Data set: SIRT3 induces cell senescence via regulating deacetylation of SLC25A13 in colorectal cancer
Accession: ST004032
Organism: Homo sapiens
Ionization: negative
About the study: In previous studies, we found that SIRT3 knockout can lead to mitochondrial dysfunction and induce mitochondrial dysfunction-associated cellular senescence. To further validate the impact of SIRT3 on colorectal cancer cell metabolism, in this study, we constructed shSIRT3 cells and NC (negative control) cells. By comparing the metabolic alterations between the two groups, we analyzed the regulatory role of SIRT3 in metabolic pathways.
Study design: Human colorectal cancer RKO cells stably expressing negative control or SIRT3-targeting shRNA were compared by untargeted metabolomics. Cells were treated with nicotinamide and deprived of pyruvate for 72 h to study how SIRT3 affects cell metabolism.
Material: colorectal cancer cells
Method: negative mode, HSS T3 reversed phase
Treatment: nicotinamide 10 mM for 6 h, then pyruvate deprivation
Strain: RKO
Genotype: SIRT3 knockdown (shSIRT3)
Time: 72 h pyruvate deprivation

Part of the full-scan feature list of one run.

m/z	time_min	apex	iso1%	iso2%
232.9014	0.32	1.9e5	-	-
211.9130	0.32	1.7e5	-	-
192.9310	0.32	1.5e5	-	-
309.8551	0.34	9.6e5	-	-
348.8579	0.34	7.4e5	-	-
226.9077	0.34	4.5e5	-	-
453.7846	0.34	3.2e5	25	-
92.9271	0.34	3.1e5	-	-
278.8521	0.34	2.2e5	-	-
312.8583	0.34	1.7e5	-	-
239.9023	0.36	5.4e5	-	-
187.9403	0.36	4.4e5	-	-
229.9359	0.36	2.1e5	-	-
269.9054	0.36	2.0e5	-	-
119.9133	0.36	1.7e5	-	-
222.9122	0.36	1.6e5	-	-
192.9273	0.37	2.0e6	-	-
112.9838	0.37	1.2e6	-	-
205.9344	0.37	5.4e5	-	-
362.8741	0.37	5.3e5	-	-
208.9339	0.37	2.7e5	-	-
196.8929	0.37	2.5e5	-	-
323.8712	0.37	1.7e5	-	-
196.9203	0.37	1.6e5	-	-
455.7849	0.39	3.8e5	-	-
500.7829	0.39	2.3e5	-	-
369.8420	0.39	2.2e5	-	-
469.7791	0.39	1.7e5	-	-
237.9289	0.39	1.7e5	-	-
252.9151	0.41	1.3e6	-	-
494.7879	0.41	1.6e5	-	-
498.7823	0.42	4.9e5	-	-
496.7874	0.42	1.5e5	-	-
311.8507	0.44	4.2e5	-	-
511.7905	0.44	4.1e5	-	-
236.9286	0.44	3.8e5	-	-
233.9455	0.47	2.3e5	-	-
507.7957	0.49	1.8e5	-	-
134.0454	0.51	1.6e6	-	-
121.0276	0.51	1.5e6	-	-
274.8578	0.51	2.3e5	-	-
96.9678	0.52	9.9e5	-	-
233.9294	0.52	6.8e5	-	-
350.8566	0.52	2.1e5	-	-
320.8630	0.52	2.1e5	-	-
224.9199	0.54	9.9e5	-	-
305.8595	0.54	4.6e5	-	-
326.8449	0.54	2.7e5	-	-
241.8919	0.54	2.3e5	-	-
441.7847	0.54	2.2e5	-	-
341.8348	0.54	1.6e5	-	-
424.7821	0.54	1.6e5	-	-
163.9396	0.54	1.5e5	-	-
352.8523	0.55	1.4e6	-	-
324.8448	0.55	6.5e5	-	-
324.8573	0.55	3.7e5	-	-
101.0226	0.57	1.8e6	-	-
117.0175	0.59	1.7e6	-	-
131.0331	0.59	8.8e5	-	-
119.0331	0.59	3.3e5	-	-
213.9152	0.59	2.5e5	-	-
515.7712	0.59	1.6e5	-	-
145.9288	0.60	2.2e5	-	-
285.9075	0.60	1.8e5	-	-
232.8574	0.64	4.2e5	-	-
234.8545	0.64	2.3e5	-	-
209.9476	0.65	1.9e6	24	-
421.8349	0.65	7.2e5	-	-
242.8862	0.65	6.4e5	-	-
308.9039	0.65	6.3e5	-	-
321.9102	0.65	6.1e5	-	-
338.8877	0.65	4.9e5	-	-
292.8952	0.65	4.6e5	-	-
450.8377	0.65	4.3e5	-	-
302.9124	0.65	3.9e5	-	-
356.1579	0.65	3.6e5	-	-
466.8321	0.65	3.3e5	-	-
265.8762	0.65	3.1e5	-	-
435.8776	0.65	2.9e5	-	-
423.8346	0.65	2.9e5	-	-
203.0033	0.65	2.9e5	-	-
490.8177	0.65	2.4e5	-	-
408.8589	0.65	2.4e5	-	-
273.9099	0.65	2.3e5	-	-
244.8833	0.65	2.3e5	-	-
259.8766	0.65	2.2e5	-	-
349.9052	0.65	2.0e5	-	-
156.9975	0.65	1.7e5	-	-
418.8877	0.67	2.1e6	30	49
389.8852	0.67	1.6e6	21	27
388.9349	0.67	1.4e6	-	-
321.8977	0.67	1.3e6	23	29
148.9480	0.67	1.2e6	-	-
156.9612	0.67	1.2e6	-	-
276.9128	0.67	1.0e6	-	-
262.9291	0.67	9.4e5	-	-
102.9869	0.67	7.7e5	-	-
294.8788	0.67	6.7e5	-	-
317.9158	0.67	6.0e5	28	-
303.9111	0.67	5.2e5	-	-
150.9452	0.67	5.2e5	-	-
264.9264	0.67	5.0e5	-	-
200.9513	0.67	5.0e5	-	-
503.8649	0.67	4.5e5	-	-
214.8907	0.67	4.2e5	-	-
160.8403	0.67	3.5e5	-	-
128.9661	0.67	3.4e5	-	-
422.8839	0.67	3.1e5	-	-
311.8690	0.67	3.1e5	-	-
296.8755	0.67	3.0e5	-	-
293.9032	0.67	2.7e5	-	-
120.9530	0.67	2.2e5	-	-
278.9127	0.67	1.9e5	-	-
246.9569	0.67	1.9e5	-	-
129.9739	0.70	2.0e6	-	-
200.9637	0.70	1.6e6	-	-
326.9018	0.70	1.4e6	-	-
371.8994	0.70	8.8e5	-	-
439.8866	0.70	6.3e5	-	-
365.8865	0.70	5.9e5	-	-
532.8653	0.70	3.2e5	-	-
156.9736	0.72	1.6e6	-	-
462.8764	0.72	1.1e6	-	-
358.9207	0.72	1.1e6	-	-
380.9022	0.72	8.5e5	-	-
224.9614	0.72	7.6e5	-	-
396.8893	0.72	6.3e5	-	-
378.9133	0.72	6.0e5	-	-
636.8870	0.72	5.1e5	-	-
197.9616	0.72	4.4e5	-	-
704.8747	0.72	4.2e5	-	-
582.8747	0.72	3.9e5	-	-
713.8725	0.73	1.6e6	-	-
849.8468	0.73	1.5e6	-	-
747.8660	0.73	1.4e6	-	-
883.8408	0.73	1.2e6	37	-
679.8785	0.73	1.1e6	-	-
917.8346	0.73	1.1e6	27	-
645.8852	0.73	8.7e5	-	-
448.8892	0.73	8.1e5	-	-
102.9544	0.73	7.8e5	-	-
714.3739	0.73	6.7e5	-	-
816.3550	0.73	6.4e5	-	-
516.8760	0.73	6.1e5	-	-
850.3477	0.73	5.7e5	-	-
918.3352	0.73	5.7e5	-	-
718.8505	0.73	5.5e5	52	-
884.3422	0.73	4.8e5	95	-
797.8340	0.73	4.2e5	-	-
933.8083	0.73	4.0e5	-	-
824.3418	0.73	3.6e5	-	-
929.3335	0.75	2.1e6	92	-
835.3401	0.75	1.8e6	84	-
869.3337	0.75	1.8e6	61	-
937.3214	0.75	1.6e6	69	-
382.9182	0.75	1.6e6	-	-
842.8245	0.75	1.6e6	-	-
903.3274	0.75	1.6e6	82	-
450.9054	0.75	1.6e6	-	-
815.8530	0.75	1.5e6	-	-
781.8593	0.75	1.5e6	49	-
963.3268	0.75	1.5e6	69	-
997.3202	0.75	1.4e6	125	-
518.8925	0.75	1.4e6	-	-
971.3140	0.75	1.3e6	77	-
80.5424	0.75	1.3e6	-	-
586.8797	0.75	1.3e6	-	-
623.3903	0.75	1.2e6	-	-
665.3721	0.75	1.2e6	64	-
1005.3084	0.75	1.2e6	-	-
654.8670	0.75	1.0e6	-	-
88.0968	0.75	1.0e6	-	-
823.8406	0.75	9.3e5	-	-
742.8458	0.75	8.8e5	-	-
722.8553	0.75	7.8e5	-	-
985.8227	0.75	7.6e5	-	-
911.3146	0.75	7.6e5	100	-
755.8534	0.75	7.5e5	-	-
809.3348	0.75	7.4e5	-	-
80.5410	0.75	6.9e5	-	-
926.8213	0.75	6.9e5	-	-
945.3089	0.75	6.6e5	133	-
631.3794	0.75	6.6e5	-	-
858.8321	0.75	6.2e5	-	-
646.8541	0.75	6.2e5	-	-
763.8401	0.75	6.0e5	-	-
831.8269	0.75	6.0e5	-	-
589.3969	0.75	5.8e5	-	-
95.6511	0.75	5.6e5	-	-
578.8669	0.75	5.3e5	-	-
88.0952	0.75	4.9e5	-	-
850.8116	0.75	4.8e5	-	-
650.8617	0.75	4.8e5	-	-
994.8094	0.75	4.7e5	-	-
680.3797	0.75	4.5e5	-	-
967.8015	0.75	4.2e5	-	-
554.9015	0.75	4.1e5	-	-
76.7652	0.75	4.0e5	-	-
652.8522	0.75	3.8e5	-	-
895.3396	0.76	2.1e6	-	-
801.3463	0.76	2.0e6	61	-
978.7993	0.76	1.9e6	-	-
1031.3131	0.76	1.8e6	-	-
910.8109	0.76	1.7e6	44	-
706.8496	0.76	1.7e6	-	-
699.3660	0.76	1.6e6	78	-
1039.3021	0.76	1.5e6	74	-
606.8696	0.76	1.2e6	-	-
620.8433	0.76	1.1e6	-	-
596.8826	0.76	1.1e6	-	-
688.8304	0.76	1.0e6	-	-
674.8566	0.76	1.0e6	-	-
552.8560	0.76	1.0e6	-	-
538.8820	0.76	1.0e6	-	-
824.8051	0.76	8.0e5	-	-
756.8173	0.76	7.6e5	-	-
775.3410	0.76	6.8e5	-	-
782.8266	0.76	6.1e5	-	-
714.8427	0.76	5.7e5	-	-
707.3542	0.76	5.1e5	-	-
96.8356	0.76	3.8e5	-	-
729.8476	0.76	3.2e5	-	-
128.9577	0.78	2.1e6	-	-
96.8362	0.78	1.8e6	-	-
428.9567	0.78	1.7e6	-	-
157.0100	0.78	7.8e5	-	-
308.9151	0.79	1.7e6	-	-
412.7849	0.81	1.7e6	-	-
348.8603	0.81	1.6e6	-	-
414.7820	0.81	1.6e6	-	-
354.8263	0.81	1.3e6	-	-
398.7871	0.82	1.7e6	-	-
466.7273	0.82	1.3e6	-	-
536.6648	0.82	1.3e6	-	-
524.6859	0.82	1.0e6	-	-
368.7563	0.82	9.1e5	-	-
426.7135	0.82	8.2e5	-	-
594.6450	0.82	6.4e5	-	-
104.0335	0.83	2.0e6	-	-
522.6885	0.83	2.0e6	-	-
468.6774	0.83	1.9e6	-	-
572.6153	0.83	1.7e6	-	-
350.7634	0.83	1.7e6	-	-
234.8469	0.83	1.6e6	-	-
410.7194	0.83	1.6e6	-	-
354.7584	0.83	1.5e6	-	-
380.7388	0.83	1.4e6	-	-
536.6862	0.83	1.3e6	-	-
412.7166	0.83	1.2e6	-	-
379.7403	0.83	1.2e6	-	-
398.7396	0.83	1.2e6	-	-
164.9079	0.83	1.2e6	-	-
408.7225	0.83	1.2e6	-	-
526.6360	0.83	1.2e6	-	-
179.0545	0.83	1.1e6	-	-
161.9922	0.83	1.1e6	-	-
424.7171	0.83	5.6e5	-	-
470.6749	0.85	2.0e6	-	-
466.7016	0.85	1.8e6	-	-
574.5660	0.85	1.7e6	-	-
544.6259	0.85	1.5e6	-	-
530.6507	0.85	1.4e6	-	-
486.6679	0.85	1.4e6	-	-
472.6922	0.85	1.1e6	-	-
588.6101	0.85	1.0e6	-	-
484.6714	0.85	1.0e6	-	-
566.6245	0.85	1.0e6	-	-
524.6607	0.85	9.8e5	-	-
228.8122	0.85	9.2e5	-	-
440.7184	0.85	9.0e5	-	-
600.5895	0.85	8.9e5	-	-
156.8761	0.85	8.2e5	-	-
542.6312	0.85	8.2e5	-	-
381.7374	0.85	7.6e5	-	-
94.9263	0.85	7.1e5	-	-
440.6783	0.86	2.1e6	-	-
446.7172	0.86	2.1e6	-	-
458.6495	0.86	2.1e6	-	-
460.6464	0.86	2.0e6	-	-
586.6129	0.86	2.0e6	-	-
520.6019	0.86	1.9e6	-	-
448.7142	0.86	1.8e6	-	-
346.7740	0.86	1.8e6	-	-
214.8350	0.86	1.7e6	-	-
508.6679	0.86	1.7e6	-	-
226.8150	0.86	1.7e6	-	-
402.6877	0.86	1.6e6	-	-
340.7351	0.86	1.6e6	-	-
580.5574	0.86	1.6e6	-	-
224.8179	0.86	1.5e6	-	-
584.6159	0.86	1.5e6	-	-
462.6436	0.86	1.5e6	-	-
274.7912	0.86	1.4e6	-	-
288.7682	0.86	1.4e6	-	-
402.7349	0.86	1.3e6	-	-
346.7266	0.86	1.2e6	-	-
406.7292	0.86	1.1e6	-	-
168.8559	0.86	1.1e6	-	-
332.7496	0.86	1.1e6	-	-
510.7136	0.86	9.2e5	-	-
166.8588	0.86	9.0e5	-	-
255.9283	0.86	8.5e5	-	-
398.6936	0.86	8.2e5	-	-
348.7712	0.86	8.0e5	-	-
528.7012	0.86	6.2e5	-	-
308.9043	0.86	4.4e5	-	-
448.7614	0.87	2.1e6	-	-
189.9873	0.87	1.9e6	-	-
197.9690	0.87	1.9e6	-	-
404.7322	0.87	1.8e6	-	-
260.9781	0.87	1.8e6	-	-
305.0634	0.87	1.8e6	-	-
344.7767	0.87	1.7e6	-	-
288.8155	0.87	1.5e6	-	-
286.8183	0.87	1.5e6	-	-
508.7167	0.87	1.2e6	-	-
530.6988	0.87	1.1e6	-	-
272.0062	0.87	1.1e6	-	-
127.0495	0.87	1.0e6	-	-
178.0050	0.87	1.0e6	-	-
506.7195	0.87	9.7e5	-	-
181.9645	0.87	9.6e5	-	-
470.7433	0.87	9.0e5	-	-
211.9694	0.87	8.7e5	-	-
134.8929	0.87	7.4e5	-	-
288.9196	0.87	6.4e5	-	-
233.9669	0.87	5.1e5	-	-
176.0413	0.89	2.1e6	-	-
214.0320	0.89	2.1e6	-	-
383.9175	0.89	1.9e6	-	-
461.8612	0.89	1.9e6	-	-
367.1038	0.89	1.9e6	-	-
463.8576	0.89	1.8e6	-	-
523.8609	0.89	1.8e6	-	-
252.8565	0.89	1.7e6	-	-
168.0415	0.89	1.6e6	-	-
242.0786	0.89	1.3e6	-	-
145.9871	0.89	1.3e6	-	-
303.0008	0.89	1.2e6	-	-
394.7966	0.89	1.2e6	-	-
419.8767	0.89	1.2e6	-	-
286.9228	0.89	1.1e6	-	-
158.8450	0.89	1.1e6	-	-
287.9381	0.89	1.0e6	-	-
277.0500	0.89	9.4e5	-	-
374.9383	0.89	9.3e5	-	-
294.0684	0.89	8.2e5	-	-
356.8233	0.89	6.7e5	-	-
317.9280	0.89	6.6e5	-	-
272.0531	0.89	6.4e5	-	-
376.9352	0.89	5.6e5	-	-
216.8795	0.90	2.0e6	-	-
527.9020	0.90	1.8e6	-	-
219.9771	0.90	1.8e6	-	-
281.9774	0.90	1.6e6	-	-
354.0711	0.90	1.4e6	-	-
647.8606	0.90	1.3e6	-	-
251.9879	0.90	1.2e6	-	-
585.8605	0.90	1.1e6	-	-
277.0319	0.90	1.0e6	-	-
361.9179	0.90	9.9e5	-	-
525.8577	0.90	9.5e5	-	-
259.9695	0.90	9.3e5	-	-
350.8153	0.90	8.9e5	-	-
80.9615	0.90	8.9e5	-	-
96.9707	0.90	8.6e5	-	-
445.9176	0.90	8.0e5	-	-
476.7819	0.90	7.1e5	-	-
237.9874	0.90	6.8e5	-	-
581.8189	0.90	6.7e5	-	-
334.0063	0.90	5.9e5	-	-
353.0883	0.92	1.8e6	-	-
514.8031	0.92	1.8e6	-	-
310.8626	0.92	1.7e6	-	-
256.8754	0.92	1.7e6	-	-
256.0482	0.92	1.6e6	-	-
232.9011	0.92	1.5e6	-	-
352.8599	0.92	1.4e6	-	-
358.0068	0.92	1.2e6	-	-
416.8266	0.92	1.2e6	-	-
272.9536	0.92	1.1e6	-	-
346.9902	0.92	9.2e5	-	-
365.0005	0.92	9.2e5	-	-
420.0065	0.92	9.0e5	-	-
483.9386	0.92	8.9e5	-	-
313.0430	0.92	8.4e5	-	-
210.9531	0.92	7.8e5	-	-
406.7766	0.92	7.8e5	-	-
296.8677	0.92	7.3e5	-	-
210.0272	0.92	6.6e5	-	-
209.0652	0.92	6.1e5	-	-
380.0350	0.92	5.6e5	-	-
516.7997	0.92	5.6e5	-	-
247.0560	0.93	1.9e6	-	-
292.9224	0.93	1.8e6	-	-
454.7997	0.93	1.7e6	-	-
576.8026	0.93	1.7e6	-	-
98.9720	0.93	1.6e6	-	-
554.8208	0.93	1.5e6	-	-
348.9224	0.93	1.4e6	-	-
